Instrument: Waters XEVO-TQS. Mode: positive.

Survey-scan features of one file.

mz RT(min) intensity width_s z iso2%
240.202 0.23 2.9e7 6 - -
832.754 0.23 2.6e7 6 - -
832.498 0.30 2.8e7 16 - -
515.850 0.30 2.7e7 8 - -
832.242 0.34 2.5e7 7 - -
535.693 0.36 2.5e7 8 - -
832.946 0.42 2.7e7 14 - -
694.948 0.44 2.7e7 8 - -
832.562 0.44 2.5e7 8 - -
831.602 0.46 2.9e7 9 - -
240.202 0.51 2.7e7 21 - -
535.949 0.53 3.0e7 53 - -
832.242 0.53 2.7e7 6 - -
694.756 0.65 2.7e7 23 - -
240.074 0.67 2.5e7 6 - -
240.138 0.70 2.7e7 37 - -
833.010 0.76 2.8e7 23 - -
487.685 0.76 2.8e7 18 - -
535.821 0.80 2.8e7 38 - -
832.946 0.80 2.7e7 8 - -
408.693 0.84 3.0e7 29 - -
832.882 0.86 2.9e7 23 - -
831.602 0.86 2.8e7 13 - -
832.754 0.86 2.6e7 9 - -
760.235 0.89 2.6e7 11 - -
515.850 0.93 3.0e7 14 - -
327.394 0.93 2.7e7 13 - -
694.884 0.93 2.7e7 10 - -
694.756 0.93 2.6e7 7 - -
694.820 0.97 2.9e7 22 - -
694.948 0.97 2.6e7 11 - -
832.690 0.99 2.7e7 16 - -
535.757 1.01 2.5e7 8 - -
831.666 1.03 2.7e7 22 - -
832.754 1.03 2.7e7 7 - -
536.141 1.07 2.7e7 7 - -
535.885 1.09 2.6e7 34 - -
759.339 1.09 2.6e7 10 - -
694.756 1.10 2.8e7 14 - -
612.313 1.12 2.9e7 62 - -
760.235 1.14 2.6e7 9 - -
459.775 1.22 2.6e7 10 - -
737.321 1.22 2.5e7 7 - -
736.553 1.24 2.6e7 16 - -
240.010 1.26 2.7e7 6 - -
326.433 1.29 2.5e7 5 - -
759.595 1.35 3.3e7 14 - -
585.237 1.35 2.7e7 8 - -
686.371 1.35 2.7e7 13 - -
760.171 1.37 2.9e7 9 - -
759.339 1.37 2.7e7 8 - -
760.235 1.37 2.7e7 8 - -
759.659 1.39 3.5e7 11 - -
757.483 1.39 3.1e7 14 - -
832.114 1.39 3.0e7 13 - -
612.249 1.39 3.0e7 13 - -
609.433 1.39 2.7e7 9 - -
686.435 1.39 2.6e7 9 - -
585.173 1.39 2.6e7 13 - -
759.403 1.41 2.9e7 9 - -
712.550 1.41 2.8e7 9 - -
536.077 1.41 2.7e7 9 - -
832.946 1.41 2.6e7 8 - -
831.602 1.41 2.5e7 9 - -
759.467 1.43 3.0e7 15 - -
831.666 1.43 2.7e7 10 - -
487.685 1.54 5.0e7 32 - -
459.775 1.54 4.5e7 10 - -
457.727 1.54 4.4e7 7 - -
515.850 1.54 3.8e7 25 - -
487.749 1.54 3.7e7 5 - -
485.764 1.54 3.5e7 5 - -
459.839 1.54 3.4e7 5 - -
362.666 1.58 4.8e7 39 - -
388.272 1.58 3.6e7 7 - -
388.336 1.58 3.4e7 7 - -
388.400 1.58 3.4e7 8 - -
388.464 1.58 3.3e7 7 - -
388.208 1.58 3.3e7 9 - -
388.016 1.58 3.2e7 6 - -
388.080 1.58 3.2e7 6 - -
388.144 1.58 3.1e7 7 - -
388.528 1.58 3.0e7 6 - -
387.952 1.58 2.9e7 7 - -
326.241 1.58 2.9e7 6 - -
240.202 1.60 5.3e7 18 - -
239.946 1.60 5.3e7 13 - -
240.394 1.60 5.0e7 23 - -
334.692 1.60 5.0e7 89 - -
240.074 1.60 4.8e7 27 - -
240.138 1.60 4.8e7 26 - -
240.330 1.60 4.8e7 67 - -
240.266 1.60 4.6e7 43 - -
240.010 1.60 4.4e7 13 - -
239.882 1.60 4.3e7 11 - -
240.458 1.60 3.9e7 8 - -
240.522 1.60 3.7e7 7 - -
239.818 1.60 3.5e7 7 - -
326.433 1.60 3.0e7 9 - -
334.756 1.60 3.0e7 5 - -
362.730 1.60 2.9e7 7 - -
239.754 1.60 2.8e7 6 - -
305.692 1.62 3.1e7 6 - -
585.045 1.64 2.5e7 10 - -
585.109 1.69 2.3e7 8 - -
584.917 1.69 2.1e7 7 - -
585.237 1.71 2.3e7 9 - -
734.376 1.71 2.1e7 8 - -
694.628 1.73 3.3e7 136 - -
760.171 1.73 2.9e7 50 - -
585.301 1.73 2.3e7 9 - -
833.458 1.73 2.2e7 6 - -
695.012 1.75 2.7e7 23 - -
760.299 1.75 2.6e7 13 - -
833.650 1.75 2.5e7 8 - -
759.339 1.77 3.4e7 152 - -
832.882 1.77 3.0e7 30 - -
832.562 1.77 2.7e7 33 - -
759.403 1.79 3.3e7 147 - -
831.794 1.79 3.3e7 153 - -
694.756 1.79 3.1e7 55 - -
832.754 1.79 3.1e7 50 - -
694.948 1.79 3.1e7 30 - -
833.778 1.79 2.8e7 11 - -
833.586 1.79 2.5e7 8 - -
831.538 1.79 2.5e7 10 - -
737.385 1.81 3.6e7 24 - -
712.550 1.81 3.4e7 121 - -
832.242 1.81 2.9e7 30 - -
832.946 1.81 2.9e7 27 - -
831.602 1.81 2.8e7 33 - -
833.010 1.81 2.8e7 26 - -
737.257 1.83 4.4e7 37 - -
737.321 1.83 3.8e7 26 - -
737.513 1.83 3.6e7 11 - -
737.769 1.83 3.6e7 10 - -
737.449 1.83 3.5e7 11 - -
736.488 1.83 3.4e7 11 - -
738.153 1.83 3.4e7 7 - -
737.897 1.83 3.3e7 10 - -
738.025 1.83 3.3e7 7 - -
737.961 1.83 3.3e7 8 - -
737.833 1.83 3.3e7 8 - -
737.577 1.83 3.2e7 8 - -
738.089 1.83 3.1e7 7 - -
609.433 1.83 3.0e7 33 - -
612.313 1.83 2.9e7 61 - -
832.690 1.83 2.7e7 26 - -
712.614 1.83 2.6e7 13 - -
832.370 1.83 2.6e7 15 - -
712.678 1.83 2.4e7 8 - -
736.553 1.85 4.1e7 26 - -
737.705 1.85 3.1e7 10 - -
535.757 1.85 2.7e7 18 - -
536.205 1.85 2.5e7 11 - -
409.461 1.87 3.2e7 143 - -
536.013 1.87 2.9e7 41 - -
832.626 1.87 2.9e7 29 - -
760.235 1.87 2.8e7 31 - -
833.906 1.87 2.6e7 14 - -
833.842 1.87 2.5e7 27 - -
833.970 1.87 2.5e7 17 - -
686.435 1.88 2.8e7 29 - -
535.949 1.88 2.8e7 54 - -
327.394 1.88 2.5e7 24 - -
515.850 1.90 3.5e7 34 - -
686.371 1.90 3.0e7 53 - -
487.685 1.92 3.7e7 25 - -
535.885 1.94 3.0e7 42 - -
832.434 1.94 2.8e7 30 - -
715.494 1.96 3.9e7 114 - -
715.430 1.96 3.9e7 117 - -
715.558 1.96 3.6e7 112 - -
459.775 1.96 3.1e7 14 - -
694.692 1.96 3.1e7 122 - -
716.070 1.96 3.1e7 114 - -
715.942 1.98 3.4e7 111 - -
715.814 2.00 3.5e7 109 - -
715.686 2.00 3.3e7 113 - -
716.198 2.00 2.8e7 14 - -
694.820 2.02 3.0e7 46 - -
694.884 2.02 3.0e7 46 - -
535.693 2.02 2.4e7 8 - -
715.878 2.04 3.7e7 112 - -
408.693 2.04 3.1e7 86 - -
832.818 2.04 3.0e7 35 - -
536.141 2.04 2.7e7 25 - -
832.498 2.04 2.7e7 30 - -
833.074 2.04 2.7e7 29 - -
832.306 2.06 2.6e7 26 - -
715.750 2.08 3.4e7 114 - -
832.178 2.08 3.1e7 123 - -
831.666 2.09 3.1e7 133 - -
695.076 2.11 2.6e7 8 - -
240.010 2.17 2.8e7 18 - -
362.666 2.19 2.9e7 21 - -
240.394 2.19 2.9e7 16 - -
536.141 2.19 2.9e7 10 - -
714.406 2.23 4.0e7 117 - -
832.242 2.23 2.5e7 10 - -
240.202 2.27 2.9e7 39 - -
240.074 2.27 2.6e7 16 - -
716.134 2.30 3.0e7 25 - -
240.330 2.32 2.8e7 15 - -
487.685 2.44 3.0e7 25 - -
737.257 2.48 2.8e7 9 - -
760.235 2.49 2.5e7 6 - -
362.666 2.51 3.3e7 17 - -
535.821 2.53 2.8e7 18 - -
832.818 2.55 2.7e7 18 - -
535.885 2.57 2.9e7 9 - -
584.981 2.57 2.9e7 10 - -
240.138 2.57 2.6e7 6 - -
832.946 2.65 2.7e7 23 - -
760.235 2.67 2.5e7 7 - -
734.376 2.68 2.8e7 8 - -
515.850 2.74 2.6e7 8 - -
715.622 2.76 3.4e7 113 - -
716.198 2.78 2.5e7 6 - -
535.821 2.84 2.9e7 11 - -
832.562 2.84 2.8e7 8 - -
737.257 2.86 2.9e7 9 - -
240.330 2.86 2.7e7 8 - -
240.138 2.88 2.6e7 9 - -
833.010 2.89 2.6e7 18 - -
716.006 2.91 3.2e7 110 - -
831.602 2.91 2.6e7 11 - -
487.685 2.93 3.0e7 9 - -
609.433 2.97 2.8e7 42 - -
240.010 2.97 2.7e7 8 - -
536.077 2.99 2.8e7 22 - -
832.818 3.07 2.6e7 16 - -
327.394 3.07 2.5e7 9 - -
240.330 3.14 2.7e7 17 - -
240.202 3.14 2.5e7 7 - -
716.134 3.22 2.8e7 19 - -
612.313 3.26 2.8e7 25 - -
515.850 3.27 2.8e7 14 - -
694.820 3.37 3.0e7 65 - -
240.202 3.41 3.1e7 30 - -
694.756 3.41 2.8e7 65 - -
833.010 3.41 2.7e7 9 - -
831.602 3.41 2.7e7 23 - -
832.882 3.41 2.7e7 18 - -
734.376 3.47 2.7e7 9 - -
686.435 3.48 2.8e7 10 - -
832.818 3.50 2.6e7 14 - -
240.266 3.52 2.9e7 34 - -
584.981 3.58 2.7e7 10 - -
240.330 3.60 3.1e7 33 - -
832.242 3.60 2.8e7 29 - -
832.306 3.60 2.5e7 6 - -
734.312 3.62 3.8e7 134 - -
459.775 3.62 3.1e7 7 - -
408.693 3.62 3.0e7 56 - -
240.458 3.64 2.6e7 6 - -
535.693 3.66 4.1e7 48 - -
612.377 3.66 3.2e7 39 - -
585.045 3.66 3.1e7 10 - -
832.562 3.66 2.6e7 9 - -
612.249 3.67 4.2e7 169 - -
612.313 3.67 3.8e7 37 - -
334.692 3.67 3.4e7 112 - -
612.441 3.67 3.0e7 11 - -
240.074 3.67 2.9e7 27 - -
240.394 3.67 2.8e7 8 - -
536.077 3.69 4.8e7 59 - -
535.949 3.69 4.6e7 79 - -
535.821 3.69 4.5e7 56 - -
609.433 3.69 4.2e7 39 - -
536.269 3.69 3.8e7 30 - -
736.873 3.71 4.8e7 8 - -
536.013 3.71 4.6e7 74 - -
536.205 3.71 4.6e7 37 - -
536.141 3.71 4.4e7 61 - -
736.617 3.71 4.4e7 7 - -
535.757 3.71 4.2e7 34 - -
536.333 3.71 3.6e7 16 - -
487.685 3.71 3.2e7 57 - -
612.505 3.71 2.8e7 7 - -
736.937 3.73 4.9e7 8 - -
736.809 3.73 4.4e7 7 - -
535.885 3.73 4.3e7 65 - -
736.680 3.73 4.3e7 7 - -
736.745 3.73 4.3e7 8 - -
737.129 3.73 4.0e7 8 - -
535.629 3.73 3.9e7 21 - -
737.193 3.73 3.8e7 6 - -
737.257 3.73 3.6e7 6 - -
535.565 3.73 3.4e7 17 - -
737.321 3.73 3.3e7 5 - -
686.371 3.77 3.1e7 94 - -
362.666 3.79 3.4e7 64 - -
240.138 3.79 3.0e7 34 - -
712.550 3.81 2.7e7 8 - -
715.430 3.85 1.2e8 40 - -
714.406 3.85 1.1e8 41 - -
715.814 3.85 1.0e8 41 - -
715.622 3.85 9.8e7 41 - -
715.878 3.85 9.8e7 42 - -
715.686 3.85 9.7e7 41 - -
715.750 3.85 9.7e7 41 - -
716.070 3.85 8.6e7 42 - -
716.198 3.85 8.0e7 41 - -
714.342 3.85 6.5e7 40 - -
716.390 3.85 5.3e7 35 - -
715.238 3.86 1.3e8 43 - -
714.534 3.86 1.3e8 43 - -
715.302 3.86 1.3e8 41 - -
715.366 3.86 1.2e8 42 - -
715.494 3.86 1.1e8 42 - -
715.942 3.86 9.5e7 41 - -
716.006 3.86 8.8e7 42 - -
716.134 3.86 8.1e7 42 - -
716.454 3.86 4.0e7 8 - -
716.518 3.86 3.3e7 10 - -
714.470 3.88 1.3e8 41 - -
515.850 3.88 2.9e7 8 - -
715.558 3.90 9.6e7 42 - -
716.262 3.90 6.7e7 40 - -
716.326 3.90 5.6e7 40 - -
712.550 3.96 3.2e7 10 - -
694.756 3.98 2.8e7 11 - -
694.820 4.15 2.9e7 13 - -
734.312 4.21 3.0e7 9 - -
694.628 4.26 3.7e7 257 - -
694.692 4.26 3.6e7 135 - -
712.614 4.26 3.3e7 7 - -
831.666 4.26 3.1e7 54 - -
334.692 4.26 3.0e7 14 - -
738.153 4.28 4.7e7 19 - -
712.550 4.28 3.9e7 98 - -
738.281 4.28 3.8e7 14 - -
694.756 4.28 3.3e7 120 - -
737.385 4.30 5.2e7 27 - -
737.449 4.30 5.2e7 26 - -
737.961 4.30 5.1e7 24 - -
737.833 4.30 5.1e7 25 - -
737.705 4.30 5.1e7 26 - -
737.577 4.30 5.1e7 26 - -
737.897 4.30 4.9e7 25 - -
736.488 4.30 4.8e7 25 - -
737.513 4.30 4.7e7 26 - -
738.217 4.30 4.6e7 21 - -
738.089 4.30 4.6e7 22 - -
738.345 4.30 3.7e7 11 - -
737.257 4.32 5.9e7 41 - -
736.553 4.32 5.5e7 35 - -
737.321 4.32 5.5e7 35 - -
737.769 4.32 5.2e7 25 - -
737.641 4.32 5.0e7 24 - -
738.025 4.32 4.7e7 24 - -
832.178 4.32 3.0e7 74 - -
694.820 4.34 3.4e7 8 - -
831.730 4.36 3.4e7 303 - -
609.433 4.49 3.2e7 18 - -
240.138 4.53 2.8e7 10 - -
535.693 4.57 2.6e7 9 - -
487.685 4.61 3.3e7 17 - -
535.821 4.61 3.0e7 32 - -
536.013 4.63 2.8e7 23 - -
694.884 4.68 2.6e7 8 - -
515.850 4.78 2.7e7 23 - -
240.074 4.80 2.8e7 33 - -
832.946 4.82 2.7e7 18 - -
686.435 4.82 2.7e7 16 - -
327.394 4.84 2.7e7 10 - -
832.818 4.89 2.8e7 10 - -
535.885 4.91 2.9e7 30 - -
832.754 4.93 2.7e7 13 - -
240.138 4.95 2.7e7 9 - -
535.949 4.99 3.0e7 67 - -
612.313 4.99 2.8e7 13 - -
487.685 5.06 3.1e7 23 - -
609.433 5.10 2.9e7 10 - -
832.882 5.12 2.9e7 7 - -
832.818 5.12 2.7e7 8 - -
408.693 5.14 2.7e7 16 - -
409.461 5.16 3.3e7 71 - -
240.330 5.16 2.8e7 13 - -
833.010 5.16 2.7e7 10 - -
831.602 5.16 2.6e7 14 - -
759.403 5.18 3.0e7 45 - -
833.074 5.18 2.6e7 9 - -
734.376 5.20 2.9e7 8 - -
536.077 5.27 3.0e7 34 - -
240.266 5.35 2.9e7 63 - -
240.138 5.35 2.8e7 27 - -
832.882 5.35 2.8e7 19 - -
694.884 5.39 2.8e7 8 - -
515.850 5.39 2.6e7 6 - -
832.242 5.41 2.6e7 16 - -
833.010 5.43 2.6e7 11 - -
832.946 5.46 2.9e7 10 - -
240.202 5.48 2.9e7 35 - -
535.885 5.54 2.8e7 34 - -
362.666 5.60 2.9e7 21 - -
736.553 5.64 3.0e7 41 - -
515.850 5.65 2.7e7 7 - -
240.266 5.69 2.7e7 8 - -
